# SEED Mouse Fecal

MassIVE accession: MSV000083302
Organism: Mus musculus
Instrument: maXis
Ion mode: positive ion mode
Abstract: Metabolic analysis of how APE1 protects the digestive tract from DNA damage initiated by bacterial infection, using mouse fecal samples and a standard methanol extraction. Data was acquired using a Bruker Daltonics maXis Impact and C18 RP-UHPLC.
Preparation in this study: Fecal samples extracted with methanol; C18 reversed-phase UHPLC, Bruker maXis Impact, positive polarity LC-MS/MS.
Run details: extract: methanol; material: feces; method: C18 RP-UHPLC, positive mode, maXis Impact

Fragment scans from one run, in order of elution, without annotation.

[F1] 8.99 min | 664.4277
peakList <- data.frame(Mz = c(184.886, 193.081, 197.078, 325.160, 609.403, 609.739, 661.401, 661.735, 662.061, 664.427),
  h = c(1.0, 1.1, 1.0, 1.2, 1.4, 1.1, 2.6, 1.2, 0.9, 100.0))

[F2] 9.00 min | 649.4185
peakList <- data.frame(Mz = c(123.040, 137.056, 197.078, 329.154, 363.193, 646.729, 647.063, 647.400, 647.729, 649.417),
  h = c(1.3, 1.2, 1.2, 1.1, 1.2, 5.4, 4.5, 3.1, 1.1, 100.0))

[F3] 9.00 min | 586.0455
peakList <- data.frame(Mz = c(123.041, 137.055, 179.067, 181.080, 197.074, 223.095, 299.138, 583.390, 584.366, 586.045),
  h = c(8.9, 5.2, 3.9, 4.1, 3.1, 3.5, 6.0, 3.4, 15.6, 100.0))

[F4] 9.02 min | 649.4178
peakList <- data.frame(Mz = c(123.040, 165.052, 181.080, 197.073, 329.155, 646.729, 647.062, 647.406, 647.719, 649.417),
  h = c(1.2, 1.1, 1.2, 0.9, 0.9, 1.6, 2.5, 1.8, 0.8, 100.0))

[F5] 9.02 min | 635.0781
peakList <- data.frame(Mz = c(123.040, 209.077, 329.156, 631.895, 632.055, 632.146, 632.394, 632.723, 633.141, 635.076),
  h = c(1.9, 1.8, 2.1, 2.5, 4.5, 2.9, 8.1, 3.6, 2.7, 100.0))

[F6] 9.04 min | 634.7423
peakList <- data.frame(Mz = c(123.040, 255.119, 631.895, 632.052, 632.147, 632.395, 632.648, 632.716, 633.140, 634.742),
  h = c(1.4, 1.9, 6.2, 3.0, 9.2, 8.2, 3.7, 1.7, 1.5, 100.0))

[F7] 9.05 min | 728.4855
peakList <- data.frame(Mz = c(123.042, 137.054, 197.074, 668.103, 668.441, 673.106, 725.111, 725.449, 726.779, 728.482),
  h = c(1.7, 0.9, 1.0, 1.0, 1.2, 1.0, 1.4, 1.5, 2.1, 100.0))

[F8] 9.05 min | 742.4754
peakList <- data.frame(Mz = c(181.079, 193.081, 195.098, 200.950, 209.076, 698.446, 698.780, 727.800, 739.456, 742.475),
  h = c(1.0, 0.8, 1.3, 1.4, 0.8, 1.6, 0.9, 0.8, 1.1, 100.0))

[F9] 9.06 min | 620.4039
peakList <- data.frame(Mz = c(331.949, 393.965, 413.970, 415.966, 455.983, 475.988, 477.985, 540.000, 558.010, 620.402),
  h = c(6.9, 9.4, 6.2, 6.3, 8.9, 11.1, 17.7, 47.8, 17.1, 100.0))

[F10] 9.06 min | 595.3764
peakList <- data.frame(Mz = c(123.041, 137.055, 181.081, 184.884, 252.873, 312.320, 320.859, 592.055, 593.389, 595.376),
  h = c(8.4, 3.7, 4.6, 7.2, 5.1, 3.7, 3.9, 3.8, 3.9, 100.0))

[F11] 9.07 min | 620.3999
peakList <- data.frame(Mz = c(331.950, 393.965, 413.970, 415.966, 455.982, 475.985, 477.981, 539.997, 558.007, 620.399),
  h = c(4.7, 8.8, 3.4, 4.9, 5.5, 8.0, 12.7, 33.6, 9.0, 100.0))

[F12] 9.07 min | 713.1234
peakList <- data.frame(Mz = c(123.040, 197.078, 653.428, 664.424, 710.101, 710.432, 710.769, 711.100, 711.414, 713.122),
  h = c(0.8, 0.9, 0.8, 1.1, 2.0, 1.6, 1.2, 1.3, 0.7, 100.0))
